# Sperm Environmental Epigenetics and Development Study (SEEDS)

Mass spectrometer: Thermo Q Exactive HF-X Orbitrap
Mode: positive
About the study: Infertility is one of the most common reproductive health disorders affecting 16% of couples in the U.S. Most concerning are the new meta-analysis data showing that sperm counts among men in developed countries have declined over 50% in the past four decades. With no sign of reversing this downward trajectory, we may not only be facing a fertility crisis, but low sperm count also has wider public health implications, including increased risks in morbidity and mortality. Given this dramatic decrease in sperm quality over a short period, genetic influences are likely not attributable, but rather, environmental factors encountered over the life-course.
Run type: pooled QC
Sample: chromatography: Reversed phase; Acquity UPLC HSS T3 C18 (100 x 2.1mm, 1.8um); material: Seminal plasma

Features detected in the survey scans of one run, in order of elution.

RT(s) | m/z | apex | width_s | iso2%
639 | 397.1961 | 2.9e6 | 6 | -
639 | 281.1899 | 2.9e6 | 6 | -
639 | 409.1519 | 2.8e6 | 6 | -
639 | 93.8018 | 2.8e6 | 6 | -
639 | 271.1691 | 2.6e6 | 6 | -
639 | 301.2161 | 2.5e6 | 4 | -
639 | 394.2587 | 2.3e6 | 6 | -
639 | 407.1517 | 2.3e6 | 6 | -
639 | 388.1332 | 2.0e6 | 6 | -
639 | 319.2265 | 1.9e6 | 6 | -
639 | 159.1169 | 1.8e6 | 6 | -
639 | 93.8028 | 1.8e6 | 6 | -
639 | 289.1797 | 1.8e6 | 12 | -
639 | 201.1274 | 1.7e6 | 7 | -
639 | 117.0700 | 1.6e6 | 7 | -
639 | 349.2372 | 1.5e6 | 6 | -
639 | 229.1587 | 1.5e6 | 7 | -
640 | 163.9767 | 2.6e7 | 13 | -
640 | 498.2853 | 6.1e6 | 4 | -
640 | 500.3010 | 5.2e6 | 4 | -
640 | 275.2005 | 5.1e6 | 6 | -
640 | 177.1275 | 1.2e6 | 4 | -
642 | 134.9965 | 7.9e6 | 22 | -
642 | 337.2372 | 1.3e6 | 6 | -
643 | 419.2404 | 1.0e7 | 6 | -
643 | 225.1097 | 2.8e6 | 6 | -
645 | 407.2404 | 1.3e7 | 5 | -
645 | 392.2430 | 1.3e6 | 5 | -
648 | 349.2372 | 4.1e6 | 6 | -
648 | 129.0700 | 2.2e6 | 6 | -
648 | 388.1332 | 2.1e6 | 8 | -
648 | 107.0856 | 1.5e6 | 7 | -
648 | 133.0649 | 1.2e6 | 6 | -
648 | 367.2091 | 1.2e6 | 8 | -
648 | 147.0805 | 1.1e6 | 9 | -
648 | 97.1013 | 9.3e5 | 35 | -
649 | 391.1791 | 2.8e7 | 4 | -
649 | 407.1516 | 7.5e6 | 4 | -
649 | 397.1961 | 7.3e6 | 4 | -
649 | 271.2055 | 7.1e6 | 4 | -
649 | 275.1640 | 7.0e6 | 4 | -
649 | 257.1535 | 6.8e6 | 4 | -
649 | 281.1899 | 5.8e6 | 4 | -
649 | 289.2160 | 5.4e6 | 4 | -
649 | 409.1518 | 5.2e6 | 4 | -
649 | 498.2852 | 4.6e6 | 4 | -
649 | 331.2266 | 3.9e6 | 4 | -
649 | 93.8018 | 3.4e6 | 4 | -
649 | 420.1593 | 2.9e6 | 4 | -
649 | 91.0543 | 2.8e6 | 7 | -
649 | 406.1437 | 2.5e6 | 8 | -
649 | 417.2248 | 2.4e6 | 9 | -
649 | 107.0492 | 2.1e6 | 7 | -
649 | 93.8028 | 2.0e6 | 4 | -
649 | 411.1474 | 1.9e6 | 4 | -
649 | 105.0700 | 1.8e6 | 7 | -
649 | 145.1013 | 1.8e6 | 6 | -
649 | 117.0700 | 1.7e6 | 6 | -
649 | 131.0857 | 1.7e6 | 7 | -
649 | 438.1699 | 1.6e6 | 4 | -
649 | 229.1588 | 1.6e6 | 4 | -
649 | 201.1274 | 1.5e6 | 4 | -
649 | 171.1169 | 1.5e6 | 4 | -
649 | 143.0857 | 1.5e6 | 4 | -
649 | 128.0622 | 1.4e6 | 8 | -
649 | 377.2307 | 1.4e6 | 6 | -
649 | 359.2215 | 1.3e6 | 10 | -
649 | 221.1148 | 1.3e6 | 7 | -
649 | 145.0649 | 1.2e6 | 4 | -
649 | 159.0806 | 1.2e6 | 4 | -
649 | 157.1013 | 1.1e6 | 4 | -
649 | 163.1118 | 1.0e6 | 10 | -
649 | 119.0857 | 1.0e6 | 6 | -
649 | 219.1381 | 9.6e5 | 8 | -
649 | 205.1224 | 9.6e5 | 8 | -
649 | 141.0700 | 9.4e5 | 4 | -
651 | 347.1827 | 7.3e6 | 6 | -
651 | 289.1797 | 3.0e6 | 6 | -
651 | 307.1903 | 2.8e6 | 6 | -
651 | 261.1848 | 9.3e5 | 9 | -
652 | 446.2902 | 2.3e6 | 9 | -
654 | 118.1227 | 2.7e7 | 8 | -
654 | 393.2246 | 5.9e6 | 6 | -
654 | 405.2247 | 2.7e6 | 6 | -
654 | 500.3010 | 1.3e6 | 8 | -
655 | 241.1410 | 1.2e7 | 6 | -
655 | 209.1148 | 6.1e6 | 8 | -
655 | 187.1330 | 4.0e6 | 8 | -
655 | 109.1013 | 3.3e6 | 8 | -
655 | 407.2404 | 3.3e6 | 6 | -
657 | 361.2372 | 2.4e7 | 6 | -
657 | 343.2266 | 1.8e7 | 6 | -
657 | 349.1984 | 1.5e7 | 4 | -
657 | 379.2478 | 1.5e7 | 6 | -
657 | 325.2161 | 8.4e6 | 6 | -
657 | 435.2055 | 6.8e6 | 6 | -
657 | 309.2060 | 5.6e6 | 4 | -
657 | 291.1954 | 3.9e6 | 4 | -
657 | 273.1848 | 3.3e6 | 4 | -
658 | 375.2141 | 2.4e7 | 6 | -
658 | 335.2215 | 1.3e7 | 6 | -
658 | 299.2004 | 6.6e6 | 8 | -
658 | 367.2090 | 1.6e6 | 6 | -
660 | 196.0030 | 2.7e7 | 65 | -
660 | 163.9767 | 2.7e7 | 12 | -
660 | 151.0053 | 2.3e7 | 35 | -
660 | 268.1882 | 2.5e6 | 6 | -
660 | 214.1802 | 1.7e6 | 6 | -
660 | 163.0754 | 9.4e5 | 24 | -
661 | 83.0216 | 1.5e6 | 71 | -
663 | 421.2561 | 4.4e6 | 6 | -
663 | 345.2423 | 3.1e6 | 6 | -
663 | 179.1044 | 2.8e6 | 6 | -
663 | 381.2635 | 1.6e6 | 6 | -
665 | 173.0289 | 1.8e7 | 53 | -
665 | 182.0237 | 1.3e7 | 76 | -
665 | 134.9965 | 8.4e6 | 32 | -
665 | 194.0077 | 1.7e6 | 133 | -
665 | 157.1225 | 1.2e6 | 8 | -
665 | 88.9910 | 9.6e5 | 105 | -
666 | 163.1118 | 6.5e6 | 5 | -
666 | 261.1096 | 6.2e6 | 14 | -
666 | 197.1149 | 1.6e6 | 8 | -
669 | 237.1460 | 6.4e6 | 6 | -
671 | 271.1691 | 1.6e7 | 5 | -
671 | 261.1848 | 5.4e6 | 5 | -
671 | 245.0784 | 4.5e6 | 8 | -
671 | 419.2403 | 2.1e6 | 9 | -
671 | 219.1744 | 1.2e6 | 15 | -
671 | 223.0952 | 1.0e6 | 9 | -
672 | 163.9767 | 2.8e7 | 69 | -
672 | 134.1176 | 1.6e7 | 53 | -
672 | 168.9804 | 1.4e7 | 67 | -
672 | 132.9584 | 1.2e7 | 29 | -
675 | 399.2141 | 1.4e7 | 6 | -
675 | 323.2215 | 9.8e6 | 4 | -
675 | 245.1900 | 8.2e6 | 4 | -
675 | 397.1897 | 7.6e6 | 4 | -
675 | 305.2110 | 7.2e6 | 4 | -
675 | 365.1634 | 5.4e6 | 4 | -
675 | 263.2005 | 4.3e6 | 4 | -
675 | 377.2297 | 4.2e6 | 4 | -
675 | 359.2216 | 3.8e6 | 10 | -
675 | 411.1690 | 3.0e6 | 4 | -
675 | 237.1849 | 2.4e6 | 7 | -
675 | 135.0805 | 2.2e6 | 7 | -
675 | 209.1537 | 1.7e6 | 4 | -
675 | 177.0911 | 1.3e6 | 9 | -
675 | 147.0805 | 1.3e6 | 10 | -
675 | 319.2267 | 1.2e6 | 6 | -
675 | 415.1617 | 1.2e6 | 13 | -
677 | 213.1461 | 6.9e6 | 7 | -
677 | 91.0543 | 3.7e6 | 12 | -
677 | 303.1565 | 2.6e6 | 6 | -
677 | 119.0857 | 2.0e6 | 6 | -
677 | 301.2161 | 1.9e6 | 7 | -
677 | 161.0962 | 1.3e6 | 12 | -
677 | 165.0910 | 1.1e6 | 7 | -
677 | 417.2248 | 1.0e6 | 6 | -
677 | 93.0700 | 9.9e5 | 12 | -
677 | 147.1170 | 9.9e5 | 17 | -
678 | 249.1849 | 1.5e7 | 6 | -
678 | 231.1744 | 1.3e7 | 6 | -
678 | 159.1170 | 4.8e6 | 6 | -
678 | 177.1275 | 4.4e6 | 7 | -
678 | 239.1253 | 1.8e6 | 9 | -
678 | 203.1795 | 1.5e6 | 7 | -
678 | 116.9840 | 1.3e6 | 31 | -
678 | 149.1326 | 9.3e5 | 7 | -
680 | 341.2110 | 2.1e6 | 9 | -
680 | 221.1512 | 1.2e6 | 5 | -
681 | 245.0785 | 1.7e7 | 6 | -
681 | 239.1618 | 9.9e6 | 9 | -
681 | 149.0233 | 4.2e6 | 8 | -
681 | 177.0547 | 2.9e6 | 5 | -
681 | 163.0391 | 1.9e6 | 8 | -
681 | 223.0966 | 1.8e6 | 5 | -
681 | 181.0496 | 1.6e6 | 8 | -
681 | 217.1799 | 9.8e5 | 11 | -
683 | 397.1898 | 9.1e6 | 8 | -
683 | 247.1693 | 8.6e6 | 9 | -
683 | 129.0700 | 7.2e6 | 6 | -
683 | 131.0857 | 5.9e6 | 6 | -
683 | 255.1743 | 4.6e6 | 7 | -
683 | 227.1794 | 4.5e6 | 10 | -
683 | 371.1824 | 3.8e6 | 12 | -
683 | 105.0700 | 3.2e6 | 6 | -
683 | 117.0700 | 3.0e6 | 6 | -
683 | 145.1013 | 2.6e6 | 6 | -
683 | 189.0911 | 2.6e6 | 7 | -
683 | 175.1119 | 2.2e6 | 8 | -
683 | 157.1013 | 2.2e6 | 6 | -
683 | 128.0622 | 2.1e6 | 6 | -
683 | 133.1013 | 2.0e6 | 12 | -
683 | 362.1174 | 1.9e6 | 7 | -
683 | 201.1639 | 1.9e6 | 7 | -
683 | 187.1482 | 1.7e6 | 6 | -
683 | 171.1169 | 1.2e6 | 8 | -
683 | 191.1068 | 1.1e6 | 5 | -
683 | 203.1068 | 1.1e6 | 9 | -
683 | 217.1224 | 9.6e5 | 13 | -
684 | 421.2561 | 1.3e7 | 5 | -
686 | 436.3059 | 2.7e6 | 6 | -
687 | 403.2117 | 1.2e7 | 6 | -
687 | 443.2043 | 6.1e6 | 6 | -
687 | 385.2008 | 2.1e6 | 6 | -
689 | 118.1228 | 2.8e7 | 8 | -
689 | 245.9853 | 1.7e6 | 107 | -
689 | 183.1381 | 9.4e5 | 8 | -
691 | 255.1566 | 6.8e6 | 8 | -
691 | 434.2903 | 5.4e6 | 8 | -
691 | 223.1305 | 4.2e6 | 8 | -
691 | 161.0122 | 3.0e6 | 107 | -
691 | 215.1643 | 2.9e6 | 6 | -
692 | 173.0289 | 1.6e7 | 40 | -
692 | 168.9804 | 1.5e7 | 9 | -
692 | 134.9966 | 7.9e6 | 30 | -
692 | 127.0347 | 6.3e6 | 132 | -
694 | 120.9795 | 1.7e7 | 45 | -
694 | 158.1535 | 2.1e6 | 6 | -
694 | 207.1356 | 9.6e5 | 12 | -
695 | 373.1985 | 2.7e7 | 6 | -
695 | 333.2059 | 1.3e7 | 6 | -
695 | 315.1954 | 1.2e7 | 6 | -
695 | 297.1849 | 8.8e6 | 5 | -
695 | 401.2300 | 4.2e6 | 6 | -
695 | 389.1635 | 3.3e6 | 6 | -
695 | 361.2374 | 2.3e6 | 6 | -
695 | 393.2248 | 1.4e6 | 8 | -
697 | 181.1393 | 2.2e6 | 5 | -
697 | 351.2164 | 9.8e5 | 11 | -
698 | 513.2996 | 1.9e6 | 8 | -
698 | 349.1984 | 1.2e6 | 5 | -
700 | 281.1746 | 5.4e6 | 6 | -
700 | 245.1536 | 3.0e6 | 6 | -
700 | 301.2161 | 9.9e5 | 5 | -
701 | 132.9583 | 1.0e7 | 8 | -
701 | 401.2299 | 4.4e6 | 5 | -
701 | 361.2372 | 2.5e6 | 6 | -
701 | 343.2267 | 1.9e6 | 6 | -
703 | 266.1726 | 2.3e7 | 5 | -
703 | 244.1907 | 1.2e7 | 5 | -
706 | 121.9873 | 5.7e6 | 108 | -
706 | 179.1068 | 5.2e6 | 5 | -
706 | 136.0045 | 2.8e6 | 108 | -
706 | 241.1410 | 9.6e5 | 11 | -
708 | 196.0030 | 2.7e7 | 28 | -
708 | 134.1176 | 1.8e7 | 25 | -
708 | 99.0805 | 1.5e7 | 291 | -
708 | 182.0237 | 1.5e7 | 35 | -
708 | 132.9584 | 1.1e7 | 21 | -
708 | 149.9975 | 5.4e6 | 108 | -
708 | 177.0071 | 5.3e6 | 108 | -
708 | 157.0837 | 3.6e6 | 105 | -
708 | 235.1305 | 3.0e6 | 6 | -
708 | 167.0228 | 2.9e6 | 108 | -
708 | 193.0385 | 2.2e6 | 107 | -
708 | 161.9814 | 1.8e6 | 159 | -
708 | 227.1642 | 1.6e6 | 8 | -
708 | 158.9642 | 1.2e6 | 128 | -
708 | 260.0009 | 1.1e6 | 104 | -
708 | 263.2006 | 1.0e6 | 6 | -
708 | 185.9742 | 1.0e6 | 89 | -
709 | 375.2142 | 2.8e7 | 6 | -
709 | 299.2005 | 1.2e7 | 6 | -
709 | 267.1566 | 3.4e6 | 8 | -
709 | 351.2145 | 1.6e6 | 8 | -
709 | 331.2267 | 1.5e6 | 9 | -
709 | 480.2747 | 1.1e6 | 9 | -
709 | 423.2056 | 1.0e6 | 6 | -
711 | 118.9791 | 2.2e7 | 40 | -
711 | 301.2162 | 9.1e6 | 5 | -
711 | 319.2268 | 4.4e6 | 5 | -
711 | 237.1461 | 2.6e6 | 17 | -
711 | 172.1697 | 2.0e6 | 5 | -
711 | 337.2373 | 1.8e6 | 9 | -
713 | 379.2455 | 1.4e7 | 8 | -
713 | 303.2318 | 1.2e7 | 6 | -
713 | 243.1956 | 7.2e6 | 6 | -
713 | 95.0856 | 5.6e6 | 8 | -
713 | 175.1483 | 4.9e6 | 6 | -
713 | 193.1589 | 4.6e6 | 6 | -
713 | 109.1013 | 4.0e6 | 8 | -
713 | 312.1482 | 3.9e6 | 5 | -
713 | 211.1693 | 3.6e6 | 6 | -
713 | 268.1883 | 3.3e6 | 6 | -
713 | 211.1305 | 1.8e6 | 6 | -
713 | 393.2247 | 1.4e6 | 8 | -
716 | 151.0054 | 2.2e7 | 37 | -
716 | 227.9747 | 1.1e6 | 128 | -
717 | 279.0933 | 4.3e6 | 4 | -
717 | 301.0752 | 2.4e6 | 4 | -
719 | 329.1722 | 1.7e7 | 4 | -
719 | 333.2059 | 1.6e7 | 6 | -
719 | 315.1954 | 1.2e7 | 6 | -
719 | 289.1798 | 8.6e6 | 4 | -
719 | 271.1692 | 5.2e6 | 4 | -
719 | 297.1849 | 3.8e6 | 7 | -
719 | 347.2216 | 3.0e6 | 6 | -
719 | 287.2005 | 2.2e6 | 6 | -
719 | 261.1849 | 1.0e6 | 4 | -
720 | 448.3059 | 1.1e7 | 12 | -
720 | 355.1879 | 9.3e6 | 6 | -
720 | 391.1792 | 8.8e6 | 6 | -
720 | 450.3215 | 7.7e6 | 7 | -
720 | 281.1899 | 4.8e6 | 6 | -
720 | 245.1900 | 4.5e6 | 6 | -
720 | 271.2056 | 3.9e6 | 6 | -
720 | 423.2054 | 3.9e6 | 6 | -
720 | 289.2161 | 3.9e6 | 6 | -
720 | 397.1961 | 3.6e6 | 6 | -
720 | 370.2588 | 2.9e6 | 6 | -
720 | 291.1955 | 2.7e6 | 7 | -
720 | 388.1332 | 2.7e6 | 6 | -
720 | 409.1520 | 2.7e6 | 6 | -
720 | 407.1517 | 2.2e6 | 6 | -
720 | 263.2006 | 2.1e6 | 7 | -
720 | 255.1743 | 1.9e6 | 6 | -
720 | 229.1949 | 1.8e6 | 7 | -
720 | 131.0857 | 1.6e6 | 6 | -
720 | 437.1848 | 1.5e6 | 4 | -
720 | 129.0700 | 1.5e6 | 6 | -
720 | 145.1013 | 1.4e6 | 4 | -
720 | 105.0700 | 1.1e6 | 15 | -
720 | 349.2373 | 1.1e6 | 15 | -
723 | 120.9795 | 2.0e7 | 29 | -
724 | 168.9804 | 1.6e7 | 32 | -
724 | 163.9876 | 1.1e7 | 108 | -
724 | 84.9597 | 8.8e6 | 133 | -
724 | 129.0304 | 6.4e6 | 106 | -
724 | 133.0347 | 6.3e6 | 108 | -
724 | 155.0296 | 4.8e6 | 108 | -
724 | 153.0054 | 4.2e6 | 106 | -
724 | 154.9558 | 3.1e6 | 107 | -
724 | 201.0066 | 2.8e6 | 108 | -
724 | 156.9562 | 1.4e6 | 72 | -
724 | 80.9479 | 1.3e6 | 52 | -
726 | 274.2739 | 2.6e7 | 5 | -
726 | 183.0806 | 7.0e6 | 6 | -
728 | 301.2161 | 2.7e7 | 5 | -
728 | 337.2371 | 2.7e7 | 6 | -
728 | 319.2267 | 2.4e7 | 6 | -
728 | 331.1878 | 6.3e6 | 6 | -
728 | 422.1744 | 2.8e6 | 5 | -
728 | 273.2212 | 2.4e6 | 5 | -
728 | 283.2059 | 1.4e6 | 5 | -
729 | 484.3059 | 4.2e6 | 5 | -
731 | 239.1252 | 1.2e6 | 9 | -
732 | 329.1721 | 2.7e7 | 5 | -
732 | 215.1430 | 2.5e7 | 3 | -
732 | 257.1898 | 2.4e7 | 6 | -
732 | 291.1953 | 2.0e7 | 5 | -
732 | 263.2004 | 2.0e7 | 3 | -
732 | 201.1274 | 2.0e7 | 3 | -
732 | 273.1847 | 1.9e7 | 5 | -
732 | 370.2587 | 1.8e7 | 3 | -
732 | 207.1015 | 1.5e7 | 5 | -
732 | 247.2055 | 1.5e7 | 6 | -
732 | 91.0543 | 1.4e7 | 5 | -
732 | 397.1959 | 1.4e7 | 5 | -
732 | 131.0856 | 1.2e7 | 5 | -
732 | 227.1794 | 1.0e7 | 8 | -
732 | 255.1742 | 1.0e7 | 3 | -
732 | 145.1012 | 9.9e6 | 5 | -
732 | 275.2004 | 9.6e6 | 5 | -
732 | 105.0700 | 8.9e6 | 5 | -
732 | 129.0699 | 8.4e6 | 5 | -
732 | 117.0699 | 7.9e6 | 5 | -
732 | 173.0961 | 7.8e6 | 6 | -
732 | 203.1066 | 7.1e6 | 3 | -
732 | 161.0961 | 6.8e6 | 5 | -
732 | 147.0805 | 6.3e6 | 6 | -
732 | 143.0856 | 6.0e6 | 6 | -
732 | 151.1118 | 5.7e6 | 5 | -
732 | 203.1430 | 5.5e6 | 5 | -
732 | 161.1325 | 5.2e6 | 6 | -
732 | 173.1325 | 5.1e6 | 5 | -
732 | 171.1168 | 5.1e6 | 6 | -
732 | 157.1013 | 5.1e6 | 6 | -
732 | 225.1121 | 5.1e6 | 5 | -
732 | 119.0856 | 5.0e6 | 5 | -
732 | 149.0962 | 5.0e6 | 6 | -
732 | 115.0543 | 4.2e6 | 6 | -
732 | 159.1169 | 4.0e6 | 6 | -
732 | 189.1274 | 4.0e6 | 6 | -
732 | 133.1012 | 4.0e6 | 5 | -
732 | 94.0414 | 3.9e6 | 5 | -
732 | 333.2059 | 3.8e6 | 5 | -
732 | 167.1067 | 3.7e6 | 5 | -
732 | 109.0649 | 3.7e6 | 5 | -
732 | 205.1223 | 3.5e6 | 6 | -
732 | 107.0492 | 3.4e6 | 5 | -
732 | 379.1857 | 3.3e6 | 5 | -
732 | 147.1169 | 3.3e6 | 5 | -
732 | 191.1067 | 3.1e6 | 5 | -
732 | 121.1012 | 3.1e6 | 5 | -
732 | 219.1380 | 3.0e6 | 6 | -
732 | 223.1685 | 3.0e6 | 6 | -
732 | 93.0699 | 2.9e6 | 6 | -
732 | 140.0683 | 2.9e6 | 5 | -
